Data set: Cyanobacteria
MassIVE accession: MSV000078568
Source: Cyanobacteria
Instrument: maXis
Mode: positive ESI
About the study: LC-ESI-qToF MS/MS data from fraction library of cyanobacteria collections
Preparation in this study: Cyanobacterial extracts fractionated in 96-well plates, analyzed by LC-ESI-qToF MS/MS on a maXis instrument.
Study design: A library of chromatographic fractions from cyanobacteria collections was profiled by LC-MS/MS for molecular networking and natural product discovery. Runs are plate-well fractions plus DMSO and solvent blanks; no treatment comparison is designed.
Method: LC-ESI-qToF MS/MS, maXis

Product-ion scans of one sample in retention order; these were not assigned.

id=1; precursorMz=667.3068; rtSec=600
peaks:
226.9506 / 38
263.1273 / 10
277.1769 / 10
329.1575 / 11
329.2454 / 17
330.2345 / 11
370.6560 / 11
379.1380 / 10
391.3734 / 11
448.2593 / 13
448.4068 / 13
479.2391 / 47
480.2456 / 11
481.2492 / 12
521.2977 / 26
528.2032 / 12
551.2571 / 29
552.2877 / 10
565.2814 / 23
566.2731 / 10
579.2975 / 14
580.3018 / 34
581.3027 / 31
607.2698 / 16
635.2932 / 14
664.4168 / 16
665.4229 / 15
667.3156 / 100
END

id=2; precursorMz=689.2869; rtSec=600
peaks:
263.1208 / 9
284.8172 / 8
309.0257 / 8
379.3357 / 7
466.7434 / 9
470.2329 / 8
501.2248 / 13
531.2220 / 8
541.2512 / 8
546.2173 / 16
579.2939 / 7
597.2425 / 12
598.2422 / 15
601.2754 / 20
602.2823 / 16
603.2822 / 14
615.2596 / 8
616.2438 / 7
620.3715 / 8
629.2781 / 8
630.2772 / 8
653.3186 / 8
656.2573 / 10
658.2611 / 13
673.4650 / 8
681.3131 / 8
685.4232 / 10
689.2900 / 100
END

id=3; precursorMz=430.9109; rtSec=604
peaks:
107.0838 / 6
158.9622 / 11
167.1245 / 7
215.1925 / 6
226.9518 / 100
227.9543 / 4
228.9624 / 5
255.1633 / 5
305.1729 / 6
320.8672 / 12
341.3121 / 6
350.3395 / 8
360.3155 / 6
362.9200 / 7
388.8627 / 4
392.2103 / 6
396.3363 / 6
403.9328 / 5
410.2336 / 6
411.3642 / 5
428.2168 / 7
428.3115 / 16
428.3619 / 12
429.2553 / 5
429.3362 / 8
429.3661 / 14
END

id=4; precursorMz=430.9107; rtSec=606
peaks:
105.9517 / 5
149.0919 / 8
158.9626 / 32
165.0848 / 7
177.1270 / 5
190.9081 / 7
191.1805 / 6
226.9516 / 100
227.9539 / 6
228.9530 / 6
252.8773 / 9
261.1204 / 5
266.8768 / 6
293.1957 / 5
294.9410 / 6
320.2852 / 7
320.8629 / 6
362.9341 / 10
364.2435 / 7
367.0027 / 8
383.8937 / 6
388.8545 / 6
402.3336 / 5
414.6753 / 6
427.3639 / 6
428.3481 / 6
429.3111 / 9
429.3907 / 5
END

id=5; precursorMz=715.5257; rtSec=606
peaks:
158.9622 / 8
216.9299 / 12
226.9483 / 15
263.1248 / 7
310.9048 / 8
322.2081 / 7
331.8759 / 7
334.2734 / 8
377.1419 / 7
388.2739 / 11
392.2682 / 9
420.8363 / 11
426.2043 / 7
429.0278 / 7
447.9867 / 8
489.3584 / 24
534.8616 / 9
573.4288 / 12
594.0857 / 8
602.4461 / 45
603.4666 / 15
603.5443 / 9
604.4736 / 12
678.6524 / 10
711.6267 / 8
713.1567 / 8
713.4407 / 9
715.5329 / 100
END

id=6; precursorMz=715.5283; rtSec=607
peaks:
158.9624 / 9
195.1053 / 4
226.9476 / 9
263.1255 / 8
350.2415 / 5
380.2495 / 6
382.2531 / 5
382.3192 / 4
392.2578 / 6
445.3653 / 5
461.3801 / 5
489.3670 / 15
503.4827 / 4
513.8567 / 5
517.3140 / 5
535.9168 / 4
556.4545 / 5
557.4485 / 6
572.4374 / 13
583.8782 / 6
589.3641 / 5
602.4478 / 48
603.4509 / 20
615.3926 / 11
616.3738 / 14
648.1152 / 6
685.5200 / 15
715.5327 / 100
END

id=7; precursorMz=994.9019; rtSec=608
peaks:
104.9888 / 6
226.9510 / 11
247.1288 / 5
267.1463 / 5
306.8884 / 5
336.9289 / 5
345.2420 / 5
380.8340 / 5
388.8518 / 6
389.6589 / 5
426.9518 / 5
456.8424 / 5
486.1103 / 5
493.0333 / 4
512.2562 / 4
519.3778 / 6
520.1382 / 5
522.5942 / 100
523.6004 / 55
524.6117 / 15
524.8270 / 5
527.3077 / 5
548.4390 / 5
602.1847 / 6
603.3868 / 5
622.4462 / 6
721.7977 / 5
929.3524 / 5
END

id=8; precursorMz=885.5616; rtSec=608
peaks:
226.9531 / 12
239.8059 / 8
257.1598 / 9
301.1383 / 7
410.4693 / 8
413.2629 / 17
441.4173 / 8
479.2189 / 10
489.7683 / 8
492.5693 / 10
494.5667 / 100
494.6655 / 8
495.3001 / 81
495.5639 / 43
496.3020 / 36
497.3020 / 7
519.3622 / 7
522.6088 / 8
523.6075 / 9
549.2644 / 10
560.8749 / 7
591.2504 / 8
602.4241 / 8
697.4987 / 7
742.9224 / 8
787.9175 / 8
816.7823 / 7
881.5419 / 11
END

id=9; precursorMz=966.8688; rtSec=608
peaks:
158.9714 / 6
226.9494 / 17
287.0826 / 6
302.2339 / 11
328.0539 / 8
340.2344 / 8
413.2703 / 13
437.1997 / 6
447.7333 / 7
450.3736 / 7
457.1445 / 8
476.4778 / 7
492.5031 / 7
494.5653 / 100
495.2885 / 16
495.5653 / 50
496.2949 / 12
496.5694 / 12
498.9020 / 7
577.4035 / 7
598.8193 / 7
603.5189 / 7
613.8308 / 6
665.7454 / 8
875.0566 / 7
886.7710 / 9
899.7570 / 7
921.4328 / 6
END

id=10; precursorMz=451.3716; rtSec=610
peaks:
106.9557 / 3
107.0525 / 2
123.9330 / 2
144.0747 / 2
144.8737 / 2
144.9816 / 2
165.1638 / 2
263.1146 / 2
291.1029 / 2
315.1829 / 2
320.8598 / 3
355.0968 / 2
361.9596 / 2
367.2652 / 2
369.1366 / 3
381.2898 / 4
381.3312 / 3
382.2913 / 2
383.9983 / 2
393.2818 / 2
395.3252 / 2
395.3766 / 2
413.2634 / 9
413.3443 / 3
414.2774 / 2
428.1247 / 2
449.4036 / 4
451.3752 / 100
END

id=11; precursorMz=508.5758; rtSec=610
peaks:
93.9538 / 6
184.9082 / 6
202.0496 / 5
205.1053 / 6
254.2856 / 5
256.2636 / 5
256.2971 / 5
282.3004 / 5
302.9298 / 5
311.3009 / 5
328.0357 / 4
371.1676 / 6
401.7183 / 4
410.4620 / 4
422.3498 / 5
423.9548 / 5
429.4518 / 5
453.7859 / 7
467.3073 / 5
469.3619 / 6
481.8104 / 5
486.5930 / 7
492.5661 / 5
505.3824 / 5
506.0941 / 6
506.3091 / 6
506.5565 / 12
508.5823 / 100
END

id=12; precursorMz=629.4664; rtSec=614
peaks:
135.0027 / 7
158.9613 / 8
218.0773 / 9
222.9749 / 10
225.0721 / 7
226.9513 / 15
227.9539 / 9
288.9370 / 8
312.8621 / 8
359.7478 / 9
393.3056 / 9
396.7274 / 10
397.8263 / 8
401.2358 / 11
424.8897 / 7
493.1305 / 7
493.8777 / 10
495.3163 / 7
540.6546 / 7
557.8057 / 7
559.4004 / 8
563.7114 / 8
566.9152 / 8
580.8569 / 8
589.1757 / 8
602.4924 / 8
626.6362 / 7
629.4729 / 100
END

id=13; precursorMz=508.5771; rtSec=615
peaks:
105.0704 / 5
115.1002 / 4
157.0998 / 4
184.8840 / 4
226.9546 / 5
254.2762 / 4
262.8920 / 4
284.2896 / 5
288.8660 / 5
306.8954 / 9
327.2145 / 4
336.8104 / 4
351.8153 / 4
354.8157 / 4
368.2654 / 4
431.8021 / 5
440.1554 / 5
444.8615 / 5
449.3056 / 4
454.2002 / 5
461.8377 / 4
464.8281 / 5
465.3260 / 4
470.4148 / 6
492.1234 / 4
505.3633 / 4
506.3584 / 4
508.5782 / 100
END

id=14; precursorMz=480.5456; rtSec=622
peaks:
97.1015 / 2
147.0406 / 2
158.9567 / 4
197.1126 / 2
199.0932 / 2
241.9007 / 2
242.1082 / 2
242.2909 / 2
242.9280 / 2
243.9357 / 2
269.1513 / 2
283.3186 / 2
286.2071 / 2
302.2831 / 2
332.9321 / 2
336.9500 / 2
413.2795 / 2
414.8823 / 2
415.2635 / 2
417.3793 / 2
418.7997 / 2
439.7764 / 2
445.2570 / 2
451.7822 / 2
455.1136 / 2
458.2143 / 2
477.3830 / 2
480.5508 / 100
END

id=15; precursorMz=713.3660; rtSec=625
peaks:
147.1215 / 13
158.9601 / 11
178.1163 / 10
216.9239 / 9
227.9691 / 10
231.0538 / 10
242.9243 / 11
300.2030 / 10
302.9682 / 12
353.1308 / 9
374.8838 / 9
384.2152 / 9
396.8229 / 11
429.3656 / 9
442.8677 / 15
444.8617 / 22
521.2695 / 10
534.2643 / 10
535.2684 / 30
536.2667 / 19
598.4107 / 9
598.8392 / 9
602.4294 / 9
602.4783 / 9
643.4389 / 11
650.4520 / 12
711.5702 / 10
713.3702 / 100
END

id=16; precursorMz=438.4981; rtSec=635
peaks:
158.9619 / 6
169.1298 / 7
170.9935 / 6
214.2549 / 6
218.1958 / 6
299.2666 / 6
301.1772 / 9
321.8695 / 8
339.2708 / 9
340.3569 / 9
341.0512 / 7
342.8617 / 6
344.7886 / 6
393.1729 / 7
436.4846 / 13
438.5043 / 100
END

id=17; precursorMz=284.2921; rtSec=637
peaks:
90.0786 / 5
126.9340 / 5
135.0497 / 5
213.8984 / 5
215.8766 / 7
217.0831 / 5
219.9990 / 4
238.2561 / 6
244.8854 / 5
245.8831 / 6
250.0454 / 6
261.8937 / 7
266.2830 / 5
267.2940 / 7
281.9307 / 5
284.2960 / 100
END

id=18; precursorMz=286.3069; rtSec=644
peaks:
97.0988 / 9
217.1162 / 9
220.9307 / 12
243.8875 / 7
269.3094 / 8
284.2916 / 76
284.3359 / 8
286.3065 / 100
END

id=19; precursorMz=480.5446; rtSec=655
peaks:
200.8748 / 3
240.2565 / 3
242.2791 / 2
243.9387 / 2
244.2964 / 4
254.2894 / 3
284.3412 / 3
286.3215 / 3
291.2462 / 3
365.8103 / 4
383.0169 / 3
440.3107 / 3
441.2802 / 2
464.5243 / 3
477.3133 / 3
478.5323 / 3
480.5486 / 100
END

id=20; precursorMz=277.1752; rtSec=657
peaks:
119.0455 / 5
135.0793 / 5
153.0919 / 5
160.1331 / 6
165.1645 / 4
166.0606 / 4
177.0528 / 5
184.8815 / 4
223.0882 / 6
223.1357 / 6
229.1247 / 6
238.9470 / 4
262.1377 / 6
275.1221 / 12
275.1653 / 11
275.2313 / 6
277.1781 / 100
END

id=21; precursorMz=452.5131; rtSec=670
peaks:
158.9637 / 10
195.1189 / 7
217.1991 / 9
226.9501 / 17
230.2514 / 7
252.8813 / 9
283.3076 / 7
301.1419 / 8
310.8127 / 7
354.8077 / 7
354.9727 / 9
381.3013 / 9
383.1754 / 11
384.9658 / 9
387.8605 / 7
394.3795 / 8
406.9528 / 7
413.2718 / 8
414.2666 / 12
433.3129 / 7
449.4356 / 6
450.3561 / 12
450.4976 / 16
452.5181 / 100
END

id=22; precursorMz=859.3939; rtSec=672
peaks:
226.9505 / 15
227.0022 / 3
235.1284 / 3
242.9165 / 3
285.1769 / 3
320.8477 / 3
362.9312 / 9
411.1759 / 4
430.9118 / 3
447.9731 / 4
466.5308 / 4
483.3674 / 3
545.8084 / 4
556.7953 / 3
583.8704 / 5
634.8742 / 4
655.5646 / 3
660.8241 / 4
702.8440 / 5
709.8530 / 3
720.7924 / 3
728.7870 / 6
769.2955 / 3
775.2637 / 3
790.9762 / 3
854.6168 / 4
857.6740 / 5
859.4008 / 100
END

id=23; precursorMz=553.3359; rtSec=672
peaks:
135.9665 / 9
221.1389 / 8
226.9538 / 8
254.2824 / 14
274.0874 / 6
283.3246 / 6
296.3355 / 7
298.3089 / 6
298.3398 / 7
336.9308 / 6
340.3628 / 6
352.9023 / 6
386.1566 / 6
436.4549 / 7
441.2156 / 15
482.2823 / 7
492.5868 / 7
497.2747 / 100
498.2786 / 70
499.2812 / 10
509.4264 / 8
513.4099 / 6
521.5734 / 9
550.6299 / 19
551.3653 / 7
551.4297 / 7
551.5662 / 6
551.6155 / 13
END

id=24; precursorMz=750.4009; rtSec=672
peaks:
109.1030 / 9
158.9653 / 14
219.0984 / 8
226.9553 / 14
238.2487 / 9
258.9086 / 9
316.1624 / 9
341.1858 / 8
388.8420 / 9
451.0030 / 8
463.2115 / 8
495.5711 / 9
505.3913 / 9
566.8676 / 9
604.6780 / 8
679.2942 / 9
679.4354 / 12
680.4774 / 9
709.3793 / 100
710.2264 / 9
710.3851 / 54
711.3822 / 68
712.3804 / 31
746.6157 / 12
746.8483 / 35
747.5963 / 9
747.8486 / 36
748.8551 / 16
END

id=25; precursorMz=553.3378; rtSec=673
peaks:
200.9646 / 6
226.9492 / 9
261.0170 / 5
298.3020 / 5
298.8764 / 5
314.1060 / 5
318.8578 / 6
332.9276 / 5
336.9218 / 5
352.8350 / 5
362.9177 / 5
441.2118 / 10
474.4162 / 5
482.9950 / 5
492.3041 / 5
497.2779 / 100
498.0930 / 5
498.1863 / 5
498.2810 / 37
499.2820 / 9
500.2830 / 5
515.2916 / 7
549.5908 / 6
550.5038 / 9
550.6240 / 11
551.3699 / 6
551.5941 / 5
551.8187 / 5
END

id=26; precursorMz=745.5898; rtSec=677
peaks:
225.1230 / 6
226.9513 / 16
274.1404 / 6
307.2304 / 7
370.8712 / 6
404.9724 / 6
414.3142 / 6
430.9137 / 6
443.9343 / 6
465.2704 / 9
472.9091 / 6
481.4395 / 8
490.8615 / 6
494.5670 / 6
507.2594 / 6
518.2835 / 6
540.8787 / 7
653.3120 / 7
674.8305 / 7
693.3477 / 15
701.6008 / 14
702.6075 / 8
709.3795 / 100
710.3925 / 12
711.3687 / 7
742.5160 / 6
743.5132 / 8
745.5977 / 45
END

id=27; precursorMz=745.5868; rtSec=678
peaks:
158.9672 / 6
200.1953 / 6
200.9518 / 6
209.1272 / 6
226.9503 / 15
227.9541 / 7
237.8774 / 6
270.9794 / 6
293.1955 / 6
316.2018 / 6
328.2561 / 6
333.3313 / 6
351.1961 / 6
380.2597 / 7
419.2025 / 7
430.9034 / 7
437.2334 / 6
442.8749 / 8
449.9475 / 7
468.9270 / 6
494.5685 / 7
541.8082 / 7
618.7330 / 6
631.4622 / 7
635.1437 / 7
709.3808 / 100
710.3879 / 9
745.5960 / 54
END

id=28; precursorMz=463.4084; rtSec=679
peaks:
74.9364 / 17
158.0218 / 16
158.9587 / 38
226.9515 / 64
228.9077 / 17
229.8090 / 23
236.8532 / 19
242.2849 / 15
243.2799 / 17
270.3082 / 22
361.3052 / 20
366.9415 / 19
406.3958 / 17
421.2834 / 20
421.3365 / 16
423.8201 / 18
456.5493 / 19
460.7822 / 24
461.2309 / 16
461.3972 / 14
463.4150 / 100
END

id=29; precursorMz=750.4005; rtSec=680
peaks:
226.9532 / 2
695.3478 / 2
709.3764 / 100
710.3812 / 44
711.3787 / 40
712.3785 / 21
713.3774 / 4
746.8422 / 5
747.8438 / 4
750.4075 / 2
END

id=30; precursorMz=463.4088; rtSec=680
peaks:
90.9774 / 12
158.9684 / 28
159.9611 / 19
177.1526 / 12
215.2552 / 17
226.9175 / 16
226.9473 / 79
227.9561 / 14
228.9518 / 12
242.2895 / 12
243.2868 / 15
309.1159 / 12
357.7786 / 15
362.9360 / 12
363.2015 / 13
403.3182 / 14
420.8689 / 12
421.3754 / 14
434.4432 / 15
461.3854 / 22
463.4078 / 100
END
